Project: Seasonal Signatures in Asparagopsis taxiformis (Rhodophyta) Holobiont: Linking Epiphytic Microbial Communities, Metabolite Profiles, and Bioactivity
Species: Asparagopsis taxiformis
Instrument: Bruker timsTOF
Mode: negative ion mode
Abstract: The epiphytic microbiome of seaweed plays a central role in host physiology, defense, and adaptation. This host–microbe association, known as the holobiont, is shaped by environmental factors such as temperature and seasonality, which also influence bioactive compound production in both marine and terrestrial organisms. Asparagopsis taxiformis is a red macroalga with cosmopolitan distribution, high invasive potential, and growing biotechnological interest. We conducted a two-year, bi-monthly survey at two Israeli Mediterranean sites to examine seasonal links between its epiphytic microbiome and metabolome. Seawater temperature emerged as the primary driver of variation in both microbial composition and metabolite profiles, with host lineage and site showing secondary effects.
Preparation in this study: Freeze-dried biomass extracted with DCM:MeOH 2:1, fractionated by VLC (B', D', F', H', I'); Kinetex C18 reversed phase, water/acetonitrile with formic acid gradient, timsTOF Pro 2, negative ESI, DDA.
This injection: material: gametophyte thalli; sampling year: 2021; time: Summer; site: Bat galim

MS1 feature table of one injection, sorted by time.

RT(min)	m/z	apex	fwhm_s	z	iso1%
3.90	264.9088	1.4e3	56	-	-
3.95	222.9152	3.3e3	204	-	-
3.99	224.9161	1.8e3	73	-	-
4.05	194.9060	4.1e3	111	-	-
4.17	204.9136	1.5e3	8	-	-
4.17	144.9758	1.5e3	13	-	-
4.24	312.9146	1.6e3	99	-	-
4.26	411.8356	3.5e3	22	-	-
4.28	334.8966	3.0e3	96	-	-
4.29	420.1877	2.9e3	7	-	-
4.29	255.1141	2.2e3	28	-	-
4.29	100.9858	1.9e3	106	-	-
4.31	407.8398	3.6e3	20	-	-
4.35	400.8681	2.0e3	85	-	-
4.38	204.9134	1.6e3	43	-	-
4.48	206.9501	4.1e3	184	-	-
4.48	437.1929	3.0e3	15	-	-
4.48	189.0769	2.1e3	19	-	-
4.50	294.9044	3.1e3	106	-	-
4.52	510.5874	4.5e3	11	-	-
4.52	338.8528	3.4e3	9	-	-
4.52	347.1868	1.8e3	10	-	-
4.53	508.5891	5.4e3	11	-	-
4.53	336.8545	5.2e3	11	-	-
4.53	228.9321	4.9e3	173	-	-
4.53	334.8567	3.3e3	11	-	-
4.53	512.5854	2.9e3	8	-	-
4.53	347.1253	2.4e3	26	-	-
4.55	142.0510	5.1e3	13	-	-
4.55	114.0198	4.5e3	12	-	-
4.55	506.5916	2.6e3	11	-	-
4.57	373.8711	2.4e3	10	-	-
4.59	246.9259	1.9e3	13	-	-
4.60	406.7603	1.7e3	10	-	-
4.60	182.8249	1.3e3	14	-	-
4.64	297.8373	2.6e3	11	-	-
4.65	295.8393	4.8e3	8	-	-
4.65	389.1820	3.4e3	12	-	-
4.65	293.8412	2.3e3	11	-	-
4.75	391.2129	1.7e3	4	-	-
4.76	347.1864	1.2e3	23	-	-
4.76	417.2129	1.0e3	9	-	-
4.78	322.9788	4.7e3	8	-	-
4.78	454.7451	1.9e3	6	-	-
4.78	278.8301	1.8e3	6	-	-
4.80	280.8284	3.0e3	9	-	-
4.80	264.1586	2.8e3	9	-	-
4.82	325.2029	1.8e3	7	-	-
4.84	136.0405	4.0e3	14	-	-
4.87	253.1449	4.4e3	14	-	-
4.89	315.2179	2.4e3	37	-	-
4.89	279.1605	1.7e3	19	-	-
4.89	315.0997	1.5e3	14	-	-
4.89	261.1504	1.5e3	8	-	-
4.89	399.2388	1.5e3	19	-	-
4.91	269.1396	3.4e3	21	-	-
4.93	409.8260	4.3e3	8	-	-
4.93	407.8274	4.3e3	8	-	-
4.93	230.9864	2.4e3	7	-	-
4.93	213.1497	2.1e3	27	-	-
4.93	446.8233	1.8e3	5	-	-
4.95	313.2026	2.9e3	25	-	-
4.95	477.1177	1.2e3	7	-	-
4.97	365.1969	3.4e3	26	-	-
4.99	276.0888	2.3e3	6	-	-
5.01	417.2130	4.1e3	7	-	-
5.01	430.8284	3.1e3	8	-	-
5.03	255.2081	2.7e3	9	-	-
5.03	195.0692	1.8e3	10	-	-
5.05	192.8968	2.2e3	5	-	-
5.05	190.8983	2.0e3	5	-	-
5.07	367.2127	5.0e3	19	1	26
5.07	458.6728	3.7e3	9	-	-
5.07	456.6755	2.5e3	7	-	-
5.07	460.6711	2.3e3	6	-	-
5.08	327.1812	2.4e3	8	-	-
5.08	182.8253	1.2e3	16	-	-
5.12	460.6351	2.1e3	7	-	-
5.12	156.0302	1.5e3	6	-	-
5.12	458.6381	1.4e3	5	-	-
5.14	271.1920	1.5e3	4	-	-
5.14	325.2022	1.4e3	11	-	-
5.16	142.0510	2.8e3	7	-	-
5.16	299.0446	1.9e3	28	-	-
5.16	155.1078	1.2e3	7	-	-
5.18	249.0792	1.9e3	4	-	-
5.18	401.9021	1.4e3	4	-	-
5.20	339.2179	1.8e3	8	-	-
5.20	343.2129	1.5e3	15	-	-
5.22	240.1609	1.6e3	7	-	-
5.23	235.1124	3.6e3	9	-	-
5.23	328.2215	1.4e3	7	-	-
5.25	296.8419	4.4e3	10	-	-
5.25	336.9947	3.0e3	7	-	-
5.25	383.2438	1.8e3	16	-	-
5.27	292.8459	4.3e3	7	-	-
5.27	221.0673	3.7e3	27	-	-
5.27	350.2055	2.1e3	22	-	-
5.28	240.0791	3.4e3	32	-	-
5.28	439.1514	2.0e3	14	-	-
5.28	501.1887	1.7e3	5	-	-
5.28	204.9133	1.7e3	16	-	-
5.28	182.9890	1.4e3	13	-	-
5.30	189.0769	3.5e3	10	-	-
5.30	504.5765	3.3e3	8	-	-
5.30	410.7196	3.1e3	8	-	-
5.30	241.0753	2.3e3	19	-	-
5.30	500.5798	1.5e3	4	-	-
5.32	408.7213	3.2e3	6	-	-
5.32	502.5784	2.8e3	8	-	-
5.34	381.2284	3.2e3	26	-	-
5.34	315.1353	3.1e3	11	-	-
5.34	149.0245	1.9e3	8	-	-
5.34	134.0474	1.2e3	10	-	-
5.36	561.2557	4.1e3	9	-	-
5.36	283.1920	3.4e3	24	-	-
5.36	155.0715	3.2e3	10	-	-
5.36	261.0596	2.4e3	37	-	-
5.38	341.1976	2.9e3	9	-	-
5.40	341.2340	5.0e3	15	-	-
5.40	331.1308	1.5e3	10	-	-
5.42	440.1818	4.0e3	8	-	-
5.42	311.1043	1.9e3	5	-	-
5.42	427.2335	1.4e3	10	-	-
5.44	265.1110	2.1e3	8	-	-
5.44	280.9838	2.1e3	5	-	-
5.44	313.1199	1.5e3	7	-	-
5.47	241.1443	2.4e3	8	-	-
5.49	345.1464	4.5e3	9	-	-
5.49	285.2079	4.5e3	7	-	-
5.49	315.1582	4.4e3	7	-	-
5.49	311.1869	3.7e3	9	-	-
5.49	220.1471	2.9e3	6	-	-
5.49	165.1288	2.2e3	7	-	-
5.51	415.9175	4.0e3	13	-	-
5.51	413.9199	2.2e3	11	-	-
5.51	225.0772	2.1e3	12	-	-
5.51	355.2133	1.9e3	9	-	-
5.54	270.2076	4.9e3	7	-	-
5.54	417.9152	2.1e3	12	-	-
5.54	459.2603	1.8e3	8	-	-
5.56	309.1710	4.2e3	13	-	-
5.56	250.8650	3.4e3	6	-	-
5.56	253.0934	2.1e3	182	-	-
5.56	334.2110	1.4e3	10	-	-
5.57	144.9649	1.7e3	113	-	-
5.57	252.8632	1.5e3	5	-	-
5.57	121.0296	1.5e3	44	-	-
5.57	248.8676	1.5e3	5	-	-
5.59	277.1812	1.9e3	5	-	-
5.61	705.2985	5.4e3	8	-	-
5.61	141.0559	3.2e3	13	-	-
5.61	598.6850	2.0e3	5	-	-
5.61	500.6845	2.0e3	6	-	-
5.61	312.9149	1.6e3	10	-	-
5.61	305.1759	1.3e3	7	-	-
5.63	233.0855	4.1e3	11	-	-
5.63	207.1396	2.9e3	12	-	-
5.63	351.0109	2.4e3	5	-	-
5.65	240.8331	5.0e3	7	-	-
5.65	242.8316	2.7e3	6	-	-
5.65	238.8354	2.6e3	7	-	-
5.65	190.0512	1.7e3	6	-	-
5.67	589.2870	2.7e3	7	-	-
5.67	260.1430	2.5e3	6	-	-
5.69	307.1919	3.9e3	16	-	-
5.69	287.2233	3.0e3	11	-	-
5.69	477.0311	2.3e3	5	-	-
5.71	479.0283	2.1e3	4	-	-
5.71	400.8685	1.3e3	10	-	-
5.71	393.1667	1.3e3	4	-	-
5.72	578.5959	1.8e3	4	-	-
5.74	195.1395	3.6e3	8	-	-
5.74	239.1293	2.8e3	7	-	-
5.74	378.9051	1.9e3	5	-	-
5.74	295.1912	1.5e3	10	-	-
5.74	100.9857	1.5e3	62	-	-
5.74	580.5929	1.4e3	4	-	-
5.74	249.1524	1.3e3	10	-	-
5.76	353.2341	2.4e3	9	-	-
5.76	367.2494	2.0e3	14	-	-
5.76	243.1969	1.9e3	10	-	-
5.76	285.1269	1.5e3	4	-	-
5.78	277.1449	4.1e3	7	-	-
5.78	421.8709	3.9e3	7	-	-
5.78	423.8690	2.4e3	5	-	-
5.78	211.1340	1.8e3	7	-	-
5.78	204.9136	1.7e3	42	-	-
5.80	167.1443	5.0e3	6	-	-
5.80	313.1200	3.2e3	6	-	-
5.80	368.9029	3.0e3	6	-	-
5.80	347.8704	3.0e3	7	-	-
5.80	330.9806	2.2e3	5	-	-
5.80	419.8730	1.7e3	5	-	-
5.80	313.2028	1.3e3	16	-	-
5.82	364.9066	2.9e3	6	-	-
5.82	431.0477	2.8e3	5	-	-
5.82	114.9338	1.1e3	7	-	-
5.84	525.0174	3.1e3	6	-	-
5.84	571.0872	2.3e3	6	-	-
5.84	310.2112	1.4e3	13	-	-
5.84	329.1758	1.2e3	8	-	-
5.86	465.1747	2.7e3	5	-	-
5.88	637.2716	2.3e3	5	-	-
5.88	263.1656	2.1e3	35	-	-
5.90	365.2330	2.7e3	17	-	-
5.92	603.1128	2.6e3	7	-	-
5.92	617.3176	2.0e3	4	-	-
5.92	347.1865	1.6e3	42	-	-
5.93	578.5955	2.8e3	6	-	-
5.93	580.5926	2.3e3	4	-	-
5.93	301.2026	1.7e3	7	-	-
5.93	312.9150	1.3e3	16	-	-
5.95	321.2075	4.4e3	8	-	-
5.95	325.2025	2.4e3	26	-	-
5.95	140.9784	1.8e3	170	-	-
5.97	315.1970	5.3e3	9	-	-
5.97	271.2070	3.5e3	8	-	-
5.97	165.1282	2.2e3	4	-	-
5.97	379.2135	2.0e3	33	-	-
5.97	632.6727	1.8e3	4	-	-
5.97	369.2653	1.7e3	12	-	-
5.99	122.9676	4.2e3	193	-	-
5.99	395.2463	2.1e3	4	-	-
5.99	264.8191	1.5e3	29	-	-
5.99	182.8251	1.4e3	26	-	-
6.01	371.2441	2.3e3	16	-	-
6.08	239.1289	3.4e3	6	-	-
6.08	371.2805	1.6e3	9	-	-
6.11	301.2387	3.1e3	6	-	-
6.11	444.9729	3.0e3	5	-	-
6.11	227.1294	2.8e3	6	-	-
6.11	295.1919	2.2e3	26	-	-
6.11	411.2389	1.6e3	13	-	-
6.11	373.2011	1.6e3	18	-	-
6.13	380.9199	5.0e3	7	-	-
6.13	382.9179	3.1e3	6	-	-
6.13	378.9222	2.7e3	6	-	-
6.13	367.2494	2.4e3	12	-	-
6.13	209.1549	1.8e3	12	-	-
6.15	383.2436	4.0e3	13	-	-
6.15	336.2265	3.6e3	24	-	-
6.15	515.8454	2.9e3	5	-	-
6.17	162.9604	1.5e3	44	-	-
6.19	555.0269	1.4e3	5	-	-
6.21	250.7536	4.9e3	7	-	-
6.21	252.7517	4.6e3	7	-	-
6.21	165.1285	4.1e3	11	-	-
6.21	566.5086	3.6e3	7	-	-
6.21	441.2494	3.1e3	8	-	-
6.21	347.2234	1.3e3	9	-	-
6.24	381.2284	4.2e3	8	-	-
6.24	349.2021	4.2e3	13	-	-
6.24	183.0663	3.2e3	10	-	-
6.24	409.2233	1.9e3	13	-	-
6.24	353.1499	1.7e3	8	-	-
6.24	395.2071	1.6e3	6	-	-
6.24	365.1635	1.6e3	6	-	-
6.24	182.8251	1.4e3	16	-	-
6.26	207.1395	2.1e3	5	-	-
6.29	292.1923	5.0e3	7	-	-
6.29	249.1504	4.1e3	5	-	-
6.29	385.2598	3.9e3	5	-	-
6.29	352.2135	2.9e3	6	-	-
6.29	283.1917	1.6e3	12	-	-
6.31	431.7372	1.4e3	5	-	-
6.32	710.5146	2.8e3	5	-	-
6.32	712.5143	2.8e3	6	-	-
6.34	223.0287	1.7e3	6	-	-
6.34	294.1794	1.2e3	6	-	-
6.38	494.9696	3.8e3	5	-	-
6.38	297.2073	3.7e3	26	-	-
6.40	394.9357	3.1e3	5	-	-
6.40	257.1760	3.1e3	8	-	-
6.40	215.9857	2.8e3	6	-	-
6.40	303.1736	2.4e3	5	-	-
6.40	213.9877	2.4e3	4	-	-
6.40	353.2336	1.6e3	10	-	-
6.42	337.2382	4.7e3	39	1	31
6.42	725.3423	3.2e3	7	-	-
6.44	327.1733	3.1e3	12	-	-
6.46	243.1965	4.9e3	5	-	-
6.47	329.2334	3.9e3	8	-	-
6.47	314.2411	2.2e3	12	-	-
6.47	241.1810	1.9e3	5	-	-
6.47	408.9514	1.3e3	4	-	-
6.49	241.2173	4.4e3	23	-	-
6.51	328.7644	3.6e3	6	-	-
6.51	330.7626	3.5e3	7	-	-
6.51	691.2983	2.1e3	4	-	-
6.51	357.2069	1.8e3	11	-	-
6.53	395.2073	2.6e3	4	-	-
6.53	272.2314	2.1e3	16	-	-
6.57	256.1254	2.2e3	7	-	-
6.57	264.8191	1.7e3	26	-	-
6.61	126.9222	3.4e3	5	-	-
6.61	124.9244	3.2e3	7	-	-
6.61	387.2538	3.0e3	11	-	-
6.61	215.1653	1.7e3	22	-	-
6.63	145.0510	4.4e3	7	-	-
6.63	544.9663	3.5e3	6	-	-
6.63	425.1581	3.2e3	7	-	-
6.63	367.2156	2.5e3	11	-	-
6.63	115.0400	2.1e3	5	-	-
6.63	262.8214	1.5e3	41	-	-
6.66	367.2488	4.1e3	5	-	-
6.66	721.3479	3.5e3	10	-	-
6.66	343.2493	2.7e3	7	-	-
6.66	325.2386	2.4e3	17	-	-
6.66	341.2337	2.1e3	7	-	-
6.66	353.2338	2.1e3	14	-	-
6.66	349.2382	2.0e3	16	-	-
6.68	279.1967	3.0e3	10	-	-
6.68	463.0993	2.2e3	7	-	-
6.68	363.2178	2.1e3	16	-	-
6.68	455.2413	1.8e3	5	-	-
6.68	345.2092	1.5e3	13	-	-
6.68	299.2021	1.5e3	9	-	-
6.72	337.2051	2.1e3	7	-	-
6.72	409.2260	1.5e3	5	-	-
6.72	381.2280	1.5e3	6	-	-
6.74	339.2543	3.5e3	20	-	-
6.74	577.2670	1.2e3	5	-	-
6.76	753.3909	5.2e3	5	-	-
6.76	553.2694	3.9e3	7	-	-
6.76	823.4318	3.3e3	7	1	43
6.76	439.2704	2.3e3	12	-	-
6.76	331.1921	1.3e3	13	-	-
6.78	500.9218	5.2e3	5	-	-
6.78	502.9189	4.5e3	6	-	-
6.78	529.2580	4.0e3	6	-	-
6.78	327.2542	2.0e3	10	-	-
6.78	379.2493	1.5e3	9	-	-
6.80	257.2125	5.3e3	6	-	-
6.80	347.2227	1.6e3	17	-	-
6.83	154.0636	5.1e3	7	-	-
6.83	255.1968	4.9e3	7	-	-
6.83	395.2438	2.6e3	11	-	-
6.83	431.1440	2.6e3	7	-	-
6.83	433.1424	2.5e3	7	-	-
6.85	296.8421	5.2e3	7	-	-
6.85	298.8398	5.0e3	7	-	-
6.87	324.2547	4.6e3	7	-	-
6.87	323.2233	2.8e3	8	-	-
6.87	349.1383	2.8e3	6	-	-
6.89	359.1865	5.4e3	7	-	-
6.89	341.2697	5.0e3	7	-	-
6.89	351.1613	4.9e3	9	-	-
6.89	411.2753	4.8e3	12	1	25
6.89	144.9647	1.7e3	54	-	-
6.92	325.1450	4.9e3	6	-	-
6.92	646.9718	3.0e3	6	-	-
6.92	531.2796	2.6e3	11	-	-
6.92	249.1862	2.0e3	11	-	-
6.92	635.1947	1.5e3	7	-	-
6.92	273.2070	1.4e3	18	-	-
6.94	235.1704	5.1e3	8	-	-
6.94	285.2441	2.4e3	23	-	-
6.97	342.2657	1.9e3	6	-	-
6.97	121.0297	1.7e3	13	-	-
6.99	514.9376	5.4e3	7	-	-
7.02	229.1813	3.3e3	38	-	-
7.02	443.1431	1.7e3	16	-	-
7.02	301.2176	1.3e3	12	-	-
7.05	299.2232	4.2e3	14	-	-
7.05	819.4373	3.9e3	7	-	-
7.05	429.2644	3.8e3	7	-	-
7.08	491.1308	4.2e3	9	-	-
7.08	338.2708	3.1e3	7	-	-
7.08	637.2881	3.0e3	9	-	-
7.08	639.2418	2.5e3	9	-	-
7.08	409.2607	1.6e3	24	-	-
7.11	719.3101	3.0e3	10	-	-
7.11	683.3330	1.9e3	9	-	-
7.17	505.2542	4.1e3	9	-	-
7.17	352.2864	4.0e3	7	-	-
7.17	600.3320	2.1e3	7	-	-
7.20	547.3129	4.1e3	13	-	-
7.23	685.3814	3.3e3	8	-	-
7.25	675.3973	3.8e3	7	-	-
7.25	365.2344	2.3e3	20	-	-
7.25	531.3167	2.2e3	7	-	-
7.25	357.2077	1.8e3	19	-	-
7.25	228.9327	1.6e3	11	-	-
7.28	509.2897	5.5e3	10	-	-
7.31	653.3237	4.9e3	6	-	-
7.31	681.3531	1.9e3	8	-	-
7.31	206.9502	1.3e3	17	-	-
7.33	291.1643	2.6e3	12	-	-
7.39	679.3391	4.6e3	7	-	-
7.39	697.3402	2.6e3	8	-	-
7.39	735.3710	1.9e3	8	-	-
7.39	367.2484	1.4e3	8	-	-
7.41	372.9433	3.5e3	6	-	-
7.41	701.4113	3.5e3	7	-	-
7.41	379.1928	3.1e3	7	-	-
7.41	311.2595	1.1e3	7	-	-
7.44	461.1736	4.4e3	7	-	-
7.44	459.1757	4.1e3	7	-	-
7.44	683.3315	3.6e3	5	-	-
